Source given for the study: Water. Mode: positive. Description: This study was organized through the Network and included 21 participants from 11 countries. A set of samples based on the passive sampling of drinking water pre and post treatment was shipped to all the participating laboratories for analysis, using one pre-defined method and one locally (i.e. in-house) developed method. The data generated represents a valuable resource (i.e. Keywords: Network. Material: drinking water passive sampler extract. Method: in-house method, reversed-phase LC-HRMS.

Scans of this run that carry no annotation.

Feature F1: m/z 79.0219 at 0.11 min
strong (>30%): 63.999 79.022
medium (5-30%): 61.011 62.019
weak (<5%): 62.991

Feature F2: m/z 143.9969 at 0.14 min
strong (>30%): 84.960 120.024 121.966
medium (5-30%): 57.071 58.066 59.069 62.930 71.050 88.076 97.008 102.971
weak (<5%): 120.981

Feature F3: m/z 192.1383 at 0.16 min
strong (>30%): 128.019 146.030 192.138
medium (5-30%): 59.050 100.025 118.035 129.020 147.031 151.035
weak (<5%): 57.071 105.003 110.009 150.026 160.051

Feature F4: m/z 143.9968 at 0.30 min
strong (>30%): 84.960 120.024 121.966
medium (5-30%): 58.066 62.930 71.050 84.081 88.076 97.008 102.971
weak (<5%): 55.055 59.069

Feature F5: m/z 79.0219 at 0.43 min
strong (>30%): 63.999 79.022
medium (5-30%): 61.011 62.019
weak (<5%): 62.991

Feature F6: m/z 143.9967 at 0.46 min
strong (>30%): 84.960 120.024 121.966
medium (5-30%): 58.066 62.930 84.081 88.076 97.008 102.971
weak (<5%): 59.069 71.050 79.018 81.070 98.061

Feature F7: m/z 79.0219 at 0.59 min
strong (>30%): 63.999 79.022
medium (5-30%): 61.012 62.019
weak (<5%): 62.991

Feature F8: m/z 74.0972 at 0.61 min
strong (>30%): 56.050 74.097

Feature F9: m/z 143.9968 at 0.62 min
strong (>30%): 84.960 120.024 121.966
medium (5-30%): 58.066 62.930 88.076 97.008 102.971
weak (<5%): 81.070

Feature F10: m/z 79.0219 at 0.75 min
strong (>30%): 63.999 79.022
medium (5-30%): 61.012 62.019
weak (<5%): 62.991

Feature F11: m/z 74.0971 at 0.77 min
strong (>30%): 56.050 74.097
weak (<5%): 57.054 57.071

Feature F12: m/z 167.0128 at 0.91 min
strong (>30%): 128.019 146.030
medium (5-30%): 100.025 110.009 118.035 128.951 129.020 151.035
weak (<5%): 84.960 86.993 105.004 146.961 147.031

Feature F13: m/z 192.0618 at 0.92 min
strong (>30%): 128.019
medium (5-30%): 100.025 105.963 107.960 110.009 129.020 146.030
weak (<5%): 105.003 118.035 147.031 151.035

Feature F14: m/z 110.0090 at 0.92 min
strong (>30%): 55.055 67.055 69.071 81.070 86.993 100.025 105.003
medium (5-30%): 55.019 68.983 71.926 87.004 91.055 94.041

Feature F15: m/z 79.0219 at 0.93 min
strong (>30%): 63.999 79.022
medium (5-30%): 61.012 62.019
weak (<5%): 62.991

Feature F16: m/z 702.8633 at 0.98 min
strong (>30%): 90.977 158.964 226.951

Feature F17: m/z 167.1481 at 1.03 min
strong (>30%): 136.106 167.148
medium (5-30%): 110.091 134.090
weak (<5%): 84.081 84.960 85.088 109.084 121.083 123.100 124.106 135.100 137.109

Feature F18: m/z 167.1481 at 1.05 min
strong (>30%): 136.106 167.148
medium (5-30%): 110.091 134.090 137.109
weak (<5%): 84.081 84.960 109.084 121.083 123.100 124.106 135.100

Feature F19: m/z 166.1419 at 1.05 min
strong (>30%): 136.106
medium (5-30%): 84.960 109.084 110.090 124.106 134.090 135.100 166.142
weak (<5%): 85.088 123.100 133.084

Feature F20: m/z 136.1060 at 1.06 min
strong (>30%): 136.106
medium (5-30%): 121.083 134.090
weak (<5%): 53.916 59.050 73.876 81.070 91.054 108.080 110.995 116.048 119.026 119.037 120.076 133.085

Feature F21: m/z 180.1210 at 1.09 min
strong (>30%): 180.121
medium (5-30%): 80.050 101.079
weak (<5%): 81.056 100.073 146.060

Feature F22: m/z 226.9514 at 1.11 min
strong (>30%): 90.977 208.189
medium (5-30%): 168.065
weak (<5%): 100.113 169.073 194.115 209.192

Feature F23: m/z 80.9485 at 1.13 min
strong (>30%): 80.948
medium (5-30%): 54.035 63.007 65.994 79.055

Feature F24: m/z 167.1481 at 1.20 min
strong (>30%): 84.960 136.106 167.148
medium (5-30%): 102.971 105.034 110.090 134.090
weak (<5%): 125.986 135.100 137.109 143.997

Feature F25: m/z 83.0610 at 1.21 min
strong (>30%): 56.050 83.061
medium (5-30%): 55.055

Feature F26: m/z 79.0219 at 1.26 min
strong (>30%): 63.999 79.022
medium (5-30%): 61.011 62.019

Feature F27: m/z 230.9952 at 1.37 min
strong (>30%): 141.000 158.027
medium (5-30%): 57.071 95.050 214.089
weak (<5%): 72.082 105.045 142.004 159.030

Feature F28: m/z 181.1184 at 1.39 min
strong (>30%): 80.050 101.079
medium (5-30%): 81.056 100.073 146.060

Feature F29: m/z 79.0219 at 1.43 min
strong (>30%): 63.999 79.022
medium (5-30%): 61.011 62.019
weak (<5%): 62.991

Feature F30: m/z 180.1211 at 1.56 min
strong (>30%): 180.121
medium (5-30%): 80.050
weak (<5%): 81.056 101.079

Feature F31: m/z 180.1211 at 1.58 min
strong (>30%): 180.121
medium (5-30%): 80.050
weak (<5%): 70.066 81.056 100.073 101.079 146.060

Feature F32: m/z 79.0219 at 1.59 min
strong (>30%): 63.999 79.022
medium (5-30%): 61.012 62.019
weak (<5%): 62.991

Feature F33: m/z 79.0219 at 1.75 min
strong (>30%): 63.999 79.022
medium (5-30%): 61.011 62.019
weak (<5%): 62.991

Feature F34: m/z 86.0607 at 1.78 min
strong (>30%): 86.061
medium (5-30%): 69.034
weak (<5%): 68.050 69.071

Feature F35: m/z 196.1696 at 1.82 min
strong (>30%): 196.170
weak (<5%): 81.071

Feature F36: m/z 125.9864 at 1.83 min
strong (>30%): 58.066 84.960
medium (5-30%): 56.966 81.071 85.077 86.061 86.097 102.971 120.981
weak (<5%): 82.065 83.050 109.065

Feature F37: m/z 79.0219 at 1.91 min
strong (>30%): 63.999 79.022
medium (5-30%): 61.012 62.019
weak (<5%): 62.991

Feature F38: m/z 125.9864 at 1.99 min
strong (>30%): 58.066 84.960
medium (5-30%): 56.966 69.034 81.071 86.061 86.097 102.971
weak (<5%): 55.055 109.065

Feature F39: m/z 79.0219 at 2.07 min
strong (>30%): 63.999 79.022
medium (5-30%): 61.012 62.019
weak (<5%): 62.991

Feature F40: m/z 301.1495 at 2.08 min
strong (>30%): 145.035 185.066 203.076
medium (5-30%): 89.060 133.086 146.036 157.071 163.045 175.082 186.069 204.078 215.113 226.092
weak (<5%): 164.047 168.051 216.115

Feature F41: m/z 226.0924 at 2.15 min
strong (>30%): 145.035 163.045 203.076 207.185
medium (5-30%): 69.045 84.960 146.036 153.054 164.047 168.051 169.050 185.066 204.079 208.189
weak (<5%): 69.071 135.050

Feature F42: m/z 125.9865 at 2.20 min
strong (>30%): 58.066 84.960
medium (5-30%): 55.055 56.966 81.071 83.050 86.061 86.097 102.971 109.102
weak (<5%): 67.055 69.034 79.055 84.081 98.097 108.045 109.065 120.981

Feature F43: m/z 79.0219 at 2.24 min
strong (>30%): 63.999 79.022
medium (5-30%): 61.011 62.019
weak (<5%): 62.991

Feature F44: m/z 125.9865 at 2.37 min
strong (>30%): 58.066 84.960
medium (5-30%): 56.966 79.055 81.070 86.061 86.097 102.971 120.981
weak (<5%): 55.055 109.065 109.101

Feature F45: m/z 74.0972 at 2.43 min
strong (>30%): 56.050 74.097
weak (<5%): 57.054 57.071

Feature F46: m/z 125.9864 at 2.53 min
strong (>30%): 58.066 84.960
medium (5-30%): 56.966 81.070 86.061 86.097 102.971
weak (<5%): 55.055

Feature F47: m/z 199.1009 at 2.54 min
strong (>30%): 140.073 199.102
medium (5-30%): 112.078 141.077

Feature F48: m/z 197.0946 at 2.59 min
strong (>30%): 140.073
medium (5-30%): 137.096 197.094
weak (<5%): 55.055 81.070 84.045 95.086 97.065

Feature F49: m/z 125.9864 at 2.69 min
strong (>30%): 58.066 84.960
medium (5-30%): 55.055 56.966 81.071 84.081 98.061 102.971 120.981
weak (<5%): 69.034 83.050 86.061 86.097 109.065

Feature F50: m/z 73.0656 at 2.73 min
strong (>30%): 56.050 73.066
medium (5-30%): 53.003 55.055
weak (<5%): 57.071

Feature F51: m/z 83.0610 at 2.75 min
strong (>30%): 83.061
medium (5-30%): 55.055 56.050
weak (<5%): 53.003 69.891

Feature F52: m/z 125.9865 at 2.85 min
strong (>30%): 58.066 84.960
medium (5-30%): 55.055 56.966 81.071 83.050 86.060 86.097 102.971 120.981

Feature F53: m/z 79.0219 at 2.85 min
strong (>30%): 63.999 79.022
medium (5-30%): 61.012 62.019
weak (<5%): 62.991

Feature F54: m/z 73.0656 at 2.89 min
strong (>30%): 56.050 73.066
medium (5-30%): 53.003

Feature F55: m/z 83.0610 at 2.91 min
strong (>30%): 55.055 56.050 83.061
weak (<5%): 52.946 53.003 53.039

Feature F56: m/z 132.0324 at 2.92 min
strong (>30%): 71.061 132.032
medium (5-30%): 58.066 61.980 72.081 73.066
weak (<5%): 86.097 86.105 103.087

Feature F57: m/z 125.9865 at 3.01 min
strong (>30%): 58.066 84.960
medium (5-30%): 55.055 56.966 67.055 81.070 86.097 102.970 109.065 120.981
weak (<5%): 109.101

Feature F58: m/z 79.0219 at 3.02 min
strong (>30%): 63.999 79.022
medium (5-30%): 61.012 62.019
weak (<5%): 62.991

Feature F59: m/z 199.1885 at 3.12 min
strong (>30%): 143.056 199.189
medium (5-30%): 57.071 69.071 125.003 128.951 144.060
weak (<5%): 83.086

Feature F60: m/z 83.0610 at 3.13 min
strong (>30%): 56.050 83.061
medium (5-30%): 55.055
weak (<5%): 59.288 70.338

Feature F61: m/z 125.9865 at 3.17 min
strong (>30%): 58.066 84.960
medium (5-30%): 55.055 56.966 81.070 86.097 102.971 120.981
weak (<5%): 67.055

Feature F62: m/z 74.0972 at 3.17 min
strong (>30%): 56.050 74.097
weak (<5%): 57.054 57.071

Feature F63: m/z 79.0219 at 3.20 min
strong (>30%): 63.999 79.022
medium (5-30%): 61.012 62.019
weak (<5%): 62.991

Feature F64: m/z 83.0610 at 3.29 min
strong (>30%): 56.050 83.061
medium (5-30%): 55.055
weak (<5%): 53.072

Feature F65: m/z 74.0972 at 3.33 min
strong (>30%): 56.050 74.097
weak (<5%): 57.054 57.071

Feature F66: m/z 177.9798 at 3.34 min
strong (>30%): 71.061 149.023 177.980
medium (5-30%): 150.027
weak (<5%): 72.064 88.022 107.927 152.107

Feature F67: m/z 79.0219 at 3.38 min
strong (>30%): 63.999 79.022
medium (5-30%): 61.011 62.019
weak (<5%): 62.991

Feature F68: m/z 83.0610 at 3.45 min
strong (>30%): 56.050 83.061
medium (5-30%): 55.055
weak (<5%): 52.974 70.021

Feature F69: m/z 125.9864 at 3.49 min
strong (>30%): 58.066 84.960
medium (5-30%): 56.966 81.070 83.050 86.097 102.971
weak (<5%): 79.055 109.102 120.981

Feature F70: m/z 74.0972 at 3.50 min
strong (>30%): 56.050 74.097
weak (<5%): 57.054 57.071

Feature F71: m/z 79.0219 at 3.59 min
strong (>30%): 63.999 79.022
medium (5-30%): 61.012 62.019

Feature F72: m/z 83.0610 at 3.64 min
strong (>30%): 56.050 83.061
medium (5-30%): 55.055
weak (<5%): 67.072 68.995 71.010

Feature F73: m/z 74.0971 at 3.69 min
strong (>30%): 56.050 74.097
weak (<5%): 57.054 57.071

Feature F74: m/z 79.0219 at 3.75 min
strong (>30%): 63.999 79.022
medium (5-30%): 61.012 62.019
weak (<5%): 62.991
